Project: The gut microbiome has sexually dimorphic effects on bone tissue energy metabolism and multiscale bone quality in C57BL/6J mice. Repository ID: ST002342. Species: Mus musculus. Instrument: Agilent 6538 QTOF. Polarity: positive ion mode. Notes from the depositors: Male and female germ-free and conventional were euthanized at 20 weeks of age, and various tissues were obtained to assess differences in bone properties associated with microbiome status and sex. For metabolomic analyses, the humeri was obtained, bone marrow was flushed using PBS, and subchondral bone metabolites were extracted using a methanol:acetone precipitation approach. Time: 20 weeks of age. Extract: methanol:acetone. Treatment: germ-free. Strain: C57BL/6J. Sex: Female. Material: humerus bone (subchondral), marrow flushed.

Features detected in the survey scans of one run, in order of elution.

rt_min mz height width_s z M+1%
13.49 245.095 9.0e2 11 - -
13.51 305.148 1.8e3 23 - -
13.51 220.932 1.6e3 71 - -
13.51 381.291 1.4e3 185 - -
13.51 116.928 1.2e3 23 - -
13.54 121.086 1.2e3 26 - -
13.54 198.909 1.2e3 29 - -
13.54 200.852 8.5e2 20 - -
13.56 256.902 1.0e3 8 - -
13.58 132.099 1.3e3 19 - -
13.61 124.963 3.7e3 82 - -
13.61 231.905 2.7e3 59 - -
13.61 124.148 1.7e3 12 - -
13.61 239.234 1.0e3 27 - -
13.63 126.961 1.6e3 8 - -
13.63 102.088 9.9e2 10 - -
13.65 270.912 7.9e2 10 - -
13.67 133.924 1.9e3 61 - -
13.67 241.877 1.5e3 12 - -
13.67 126.089 9.6e2 10 - -
13.67 269.129 8.0e2 18 - -
13.70 137.102 2.9e3 10 - -
13.70 353.256 2.2e3 7 - -
13.72 120.964 2.9e3 69 - -
13.72 113.935 1.3e3 14 - -
13.74 141.957 1.9e3 27 - -
13.74 126.965 1.6e3 10 - -
13.74 158.972 1.3e3 26 - -
13.74 215.119 1.2e3 16 - -
13.74 100.939 1.1e3 10 - -
13.74 197.910 1.0e3 18 - -
13.76 250.075 6.8e2 11 - -
13.79 213.886 1.4e3 22 - -
13.81 138.994 1.1e3 34 - -
13.83 136.045 1.4e3 15 - -
13.86 162.123 1.4e3 35 - -
13.88 114.955 2.1e3 14 - -
13.88 139.100 1.5e3 18 - -
13.88 102.123 1.4e3 11 - -
13.90 226.152 1.1e3 15 - -
13.90 114.088 9.7e2 16 - -
13.92 162.916 1.7e3 48 - -
13.95 126.997 1.9e3 35 - -
13.95 265.881 1.0e3 14 - -
13.97 285.271 2.0e3 49 - -
13.97 212.140 1.3e3 53 - -
13.99 132.063 1.2e3 54 - -
13.99 116.973 1.2e3 16 - -
13.99 110.974 1.1e3 10 - -
13.99 245.095 1.0e3 16 - -
14.01 137.106 3.0e3 33 - -
14.01 353.263 2.0e3 26 - -
14.01 136.996 1.9e3 42 - -
14.01 134.940 1.2e3 19 - -
14.04 158.959 1.3e3 22 - -
14.04 148.093 1.2e3 11 - -
14.04 289.119 1.1e3 27 - -
14.04 130.155 9.3e2 16 - -
14.06 241.877 1.2e3 8 - -
14.06 161.977 1.2e3 15 - -
14.11 214.915 3.4e3 37 - -
14.11 148.105 1.5e3 14 - -
14.11 102.123 9.9e2 12 - -
14.13 102.937 1.3e3 15 - -
14.13 160.176 1.2e3 64 - -
14.13 142.945 1.1e3 38 - -
14.15 217.103 3.4e3 14 - -
14.15 262.918 1.5e3 15 - -
14.15 111.940 1.4e3 12 - -
14.20 244.915 2.1e3 48 - -
14.20 157.886 1.4e3 8 - -
14.20 116.973 1.3e3 8 - -
14.20 297.164 1.2e3 18 - -
14.20 267.113 1.1e3 20 - -
14.22 164.925 1.7e3 68 - -
14.22 195.909 9.4e2 10 - -
14.22 123.154 8.2e2 16 - -
14.24 134.093 2.0e3 18 - -
14.24 305.154 1.7e3 29 - -
14.24 282.897 1.0e3 14 - -
14.24 324.886 9.5e2 23 - -
14.26 111.943 1.8e3 14 - -
14.26 132.099 1.3e3 35 - -
14.26 295.188 1.1e3 26 - -
14.29 217.097 3.3e3 26 - -
14.29 137.000 2.1e3 26 - -
14.29 113.935 1.2e3 18 - -
14.29 193.159 1.0e3 12 - -
14.29 215.119 8.8e2 19 - -
14.29 269.129 8.2e2 8 - -
14.31 231.900 2.0e3 25 - -
14.31 100.939 1.5e3 14 - -
14.33 137.958 2.3e3 18 - -
14.33 288.918 1.2e3 18 - -
14.35 116.928 1.5e3 61 - -
14.35 162.123 1.4e3 8 - -
14.35 118.907 1.2e3 7 - -
14.38 305.148 2.0e3 38 - -
14.38 132.063 1.1e3 12 - -
14.42 114.955 2.2e3 48 - -
14.42 148.110 1.5e3 25 - -
14.42 111.940 1.4e3 29 - -
14.42 125.960 1.1e3 14 - -
14.42 100.074 8.0e2 16 - -
14.45 231.905 2.0e3 52 - -
14.45 143.995 1.8e3 50 - -
14.45 176.926 1.2e3 11 - -
14.47 198.909 1.6e3 20 - -
14.47 139.100 1.2e3 18 - -
14.49 126.961 1.9e3 14 - -
14.49 240.953 1.4e3 29 - -
14.49 319.219 1.2e3 14 - -
14.49 267.261 9.5e2 22 - -
14.51 218.915 1.4e3 64 - -
14.51 297.158 9.9e2 11 - -
14.54 125.984 1.6e3 128 - -
14.54 114.914 1.4e3 15 - -
14.54 197.910 1.2e3 12 - -
14.54 109.099 9.5e2 11 - -
14.56 193.159 9.8e2 11 - -
14.58 120.968 2.1e3 11 - -
14.60 102.127 1.6e3 38 - -
14.60 216.918 9.4e2 10 - -
14.63 265.881 9.0e2 16 - -
14.65 245.106 9.7e2 8 - -
14.65 195.909 9.4e2 23 - -
14.65 134.940 9.1e2 16 - -
14.67 116.973 1.5e3 22 - -
14.70 166.128 1.6e3 54 - -
14.72 285.276 1.9e3 54 - -
14.72 267.113 1.2e3 22 - -
14.72 110.056 1.0e3 20 - -
14.74 243.936 1.4e3 41 - -
14.74 245.095 1.2e3 25 - -
14.76 285.271 2.4e3 60 - -
14.76 105.940 1.6e3 29 - -
14.76 148.110 1.1e3 27 - -
14.79 110.941 2.0e3 29 - -
14.79 126.965 1.5e3 14 - -
14.79 110.970 1.1e3 12 - -
14.81 128.948 1.8e3 41 - -
14.81 135.001 7.4e2 7 - -
14.83 250.174 1.3e3 48 - -
14.85 124.963 2.7e3 23 - -
14.85 162.123 1.2e3 25 - -
14.88 240.953 1.5e3 12 - -
14.88 126.997 1.2e3 42 - -
14.90 295.188 1.2e3 18 - -
14.90 111.943 1.1e3 20 - -
14.92 137.102 2.4e3 11 - -
14.92 137.958 2.1e3 18 - -
14.92 296.888 8.7e2 10 - -
14.95 168.951 1.8e3 15 - -
14.95 164.925 1.2e3 11 - -
14.97 120.964 2.7e3 27 - -
14.97 305.154 1.4e3 10 - -
14.97 176.926 1.0e3 8 - -
14.99 132.899 1.5e3 26 - -
14.99 110.067 1.5e3 94 - -
15.04 116.928 1.3e3 20 - -
15.04 270.912 8.5e2 22 - -
15.06 137.106 2.4e3 12 - -
15.06 297.164 1.3e3 50 - -
15.06 123.007 9.4e2 75 - -
15.06 172.089 8.7e2 10 - -
15.08 161.977 1.4e3 19 - -
15.10 226.173 7.3e2 16 - -
15.17 120.968 2.5e3 18 - -
15.19 285.276 1.7e3 12 - -
15.19 162.916 1.6e3 14 - -
15.19 117.931 1.4e3 40 - -
15.19 289.119 1.2e3 12 - -
15.19 116.973 1.2e3 30 - -
15.19 130.978 1.1e3 11 - -
15.22 305.148 1.9e3 34 - -
15.22 114.951 1.8e3 40 - -
15.22 195.904 9.8e2 22 - -
15.24 244.915 2.7e3 112 - -
15.24 126.062 1.2e3 12 - -
15.26 110.941 1.8e3 20 - -
15.26 265.881 1.1e3 31 - -
15.26 126.957 1.0e3 11 - -
15.26 157.886 7.4e2 11 - -
15.29 301.134 1.9e3 108 - -
15.29 148.906 1.1e3 10 - -
15.29 425.210 1.0e3 37 - -
15.31 137.102 2.1e3 8 - -
15.31 100.939 1.9e3 23 - -
15.31 132.099 1.4e3 30 - -
15.33 111.943 1.6e3 12 - -
15.33 168.946 1.4e3 12 - -
15.33 270.912 1.1e3 26 - -
15.33 256.902 8.8e2 26 - -
15.35 126.965 1.2e3 10 - -
15.35 162.123 9.7e2 30 - -
15.35 130.922 7.5e2 10 - -
15.38 137.106 2.4e3 56 - -
15.38 102.123 1.4e3 11 - -
15.38 161.977 1.1e3 8 - -
15.38 110.970 9.5e2 11 - -
15.38 267.113 9.4e2 19 - -
15.40 137.962 2.4e3 132 - -
15.40 141.957 1.7e3 11 - -
15.40 305.154 1.7e3 8 - -
15.40 201.883 1.2e3 37 - -
15.40 288.918 9.5e2 10 - -
15.42 100.074 1.4e3 10 - -
15.42 212.140 1.2e3 26 - -
15.44 132.899 9.9e2 19 - -
15.44 259.108 9.5e2 19 - -
15.44 178.024 8.9e2 10 - -
15.47 164.925 1.4e3 27 - -
15.47 116.928 1.4e3 10 - -
15.47 369.345 1.0e3 8 - -
15.49 217.103 3.1e3 26 - -
15.49 130.155 1.3e3 20 - -
15.49 128.948 9.9e2 22 - -
15.51 114.951 1.8e3 20 - -
15.51 126.961 1.8e3 11 - -
15.56 109.987 9.2e2 90 - -
15.58 158.972 1.8e3 16 - -
15.58 295.188 9.5e2 33 - -
15.60 262.918 1.3e3 30 - -
15.60 124.148 1.1e3 10 - -
15.60 164.992 1.0e3 16 - -
15.60 300.910 9.9e2 12 - -
15.60 158.946 8.6e2 19 - -
15.63 148.110 1.3e3 35 - -
15.63 220.927 1.3e3 12 - -
15.63 215.119 9.7e2 12 - -
15.65 130.978 1.1e3 10 - -
15.67 164.925 1.3e3 5 - -
15.67 226.906 1.1e3 19 - -
15.67 117.931 1.1e3 5 - -
15.67 342.231 9.5e2 5 - -
15.72 128.948 1.3e3 11 - -
15.72 420.839 1.2e3 8 - -
15.76 141.957 2.4e3 14 - -
15.79 143.995 1.8e3 54 - -
15.79 102.937 1.6e3 48 - -
15.79 132.099 1.4e3 20 - -
15.79 168.951 1.3e3 23 - -
15.83 218.915 1.5e3 48 - -
15.83 126.062 1.4e3 18 - -
15.83 245.095 1.1e3 22 - -
15.85 100.939 1.8e3 10 - -
15.85 124.148 1.0e3 26 - -
15.88 214.915 3.9e3 170 - -
15.88 137.102 2.4e3 14 - -
15.90 126.089 9.2e2 12 - -
15.97 158.976 1.6e3 14 - -
15.97 215.083 1.0e3 50 - -
15.99 226.901 2.2e3 53 - -
15.99 166.128 1.1e3 18 - -
16.01 301.134 1.7e3 20 - -
16.03 161.977 1.5e3 44 - -
16.03 102.937 1.4e3 11 - -
16.03 132.063 1.3e3 29 - -
16.03 276.886 1.1e3 30 - -
16.03 130.982 1.1e3 14 - -
16.03 130.155 1.0e3 26 - -
16.03 128.948 9.2e2 11 - -
16.06 105.940 1.8e3 30 - -
16.06 204.884 1.0e3 10 - -
16.06 267.113 9.8e2 22 - -
16.06 305.239 9.3e2 16 - -
16.08 295.188 1.3e3 12 - -
16.10 120.964 3.1e3 56 - -
16.10 102.127 1.2e3 15 - -
16.13 138.101 5.7e3 15 - -
16.13 262.918 1.0e3 31 - -
16.13 124.152 9.8e2 22 - -
16.15 123.962 2.8e3 49 - -
16.15 114.955 2.0e3 40 - -
16.15 114.914 1.6e3 71 - -
16.15 150.123 1.6e3 117 - -
16.15 168.951 1.5e3 19 - -
16.15 270.912 1.1e3 14 - -
16.17 132.899 1.1e3 8 - -
16.19 305.154 1.5e3 19 - -
16.19 126.997 1.3e3 20 - -
16.19 160.176 1.1e3 22 - -
16.22 100.939 1.7e3 19 - -
16.22 116.992 1.6e3 12 - -
16.22 126.965 1.5e3 18 - -
16.22 134.093 1.4e3 7 - -
16.24 215.119 1.2e3 27 - -
16.24 245.095 1.1e3 27 - -
16.26 217.097 4.1e3 12 - -
16.26 140.915 1.2e3 18 - -
16.26 134.940 1.2e3 53 - -
16.26 142.945 8.4e2 30 - -
16.28 138.961 8.4e2 16 - -
16.31 300.910 9.8e2 25 - -
16.33 164.992 1.5e3 14 - -
16.33 239.234 1.0e3 11 - -
16.35 217.103 2.9e3 16 - -
16.35 305.148 1.6e3 15 - -
16.35 102.053 1.5e3 50 - -
16.38 118.907 1.1e3 15 - -
16.38 120.987 8.2e2 10 - -
16.38 158.946 8.0e2 10 - -
16.40 152.115 1.4e3 27 - -
16.40 162.916 1.2e3 60 - -
16.40 126.062 1.2e3 12 - -
16.42 120.968 2.5e3 29 - -
16.42 321.236 6.7e2 14 - -
16.44 134.093 1.7e3 8 - -
16.44 243.936 1.4e3 23 - -
16.44 124.148 8.9e2 8 - -
16.47 138.961 1.0e3 14 - -
16.49 285.271 2.1e3 20 - -
16.49 130.922 1.8e3 11 - -
16.51 109.099 1.0e3 10 - -
16.51 102.007 8.8e2 19 - -
16.53 141.953 2.7e3 74 - -
16.53 267.261 9.1e2 12 - -
16.56 425.210 1.3e3 78 - -
16.56 201.883 1.1e3 34 - -
16.58 220.932 2.2e3 4 - -
16.58 110.067 1.6e3 94 - -
16.58 305.154 1.5e3 14 - -
16.58 149.042 9.8e2 11 - -
16.58 215.083 9.7e2 22 - -
16.60 294.896 2.2e3 242 - -
16.63 123.966 2.2e3 11 - -
16.63 143.995 1.4e3 40 - -
16.63 239.234 1.2e3 8 - -
16.63 162.123 1.2e3 27 - -
16.63 204.884 1.1e3 29 - -
16.65 126.997 9.7e2 14 - -
16.67 148.110 1.4e3 5 - -
16.67 122.080 8.5e2 11 - -
16.69 120.968 3.4e3 12 - -
16.69 114.951 2.0e3 14 - -
16.72 138.101 4.6e3 14 - -
16.72 217.097 3.8e3 38 - -
16.72 162.912 1.1e3 12 - -
16.72 110.974 9.4e2 8 - -
16.74 285.276 2.5e3 65 - -
16.74 130.978 1.7e3 7 - -
16.74 105.940 1.6e3 20 - -
16.76 285.271 1.6e3 10 - -
16.76 262.918 1.1e3 14 - -
16.78 118.907 1.6e3 26 - -
16.78 245.095 1.4e3 26 - -
16.78 120.949 1.4e3 38 - -
16.78 102.053 1.1e3 18 - -
16.81 195.909 1.6e3 65 - -
16.81 193.991 1.4e3 90 - -
16.81 295.188 1.1e3 8 - -
16.83 120.078 1.7e3 26 - -
16.83 125.984 1.6e3 71 - -
16.85 109.099 1.0e3 15 - -
16.87 138.097 3.9e3 15 - -
16.87 110.056 1.3e3 56 - -
16.90 100.939 2.3e3 8 - -
16.90 164.925 1.1e3 18 - -
16.92 178.024 9.7e2 7 - -
16.97 102.951 1.8e3 40 - -
16.97 132.071 1.0e3 25 - -
16.99 137.106 1.9e3 42 - -
16.99 143.991 1.3e3 26 - -
16.99 381.291 1.3e3 72 - -
17.01 240.953 1.8e3 67 - -
17.01 162.912 9.7e2 16 - -
17.01 1543.939 7.9e2 20 - -
17.03 128.960 1.5e3 5 - -
17.06 132.099 1.6e3 57 - -
17.06 288.918 1.3e3 50 - -
17.08 168.933 3.4e3 82 - -
17.08 102.123 1.1e3 11 - -
17.08 148.991 9.4e2 10 - -
17.08 111.011 7.1e2 7 - -
17.10 120.964 3.5e3 41 - -
17.10 120.952 1.5e3 19 - -
17.10 130.155 9.3e2 18 - -
17.12 120.968 3.6e3 18 - -
17.12 231.900 1.3e3 22 - -
17.12 133.004 1.1e3 19 - -
17.12 112.987 1.1e3 16 - -
17.12 276.886 1.1e3 64 - -
17.15 305.148 1.5e3 15 - -
17.17 111.940 2.0e3 31 - -
17.17 178.024 1.2e3 14 - -
17.19 102.053 1.2e3 35 - -
17.19 243.936 1.2e3 41 - -
17.19 266.954 1.1e3 14 - -
17.22 198.924 8.3e2 15 - -
17.24 137.958 2.4e3 12 - -
17.26 138.097 3.7e3 18 - -
17.28 1559.908 1.2e3 49 - -
17.31 160.982 3.1e3 129 - -
17.31 285.271 2.0e3 15 - -
17.31 239.234 9.7e2 11 - -
17.33 226.901 2.1e3 33 - -
17.33 111.011 9.6e2 16 - -
17.35 425.210 1.7e3 30 - -
17.35 126.062 1.4e3 22 - -
17.35 193.991 1.2e3 27 - -
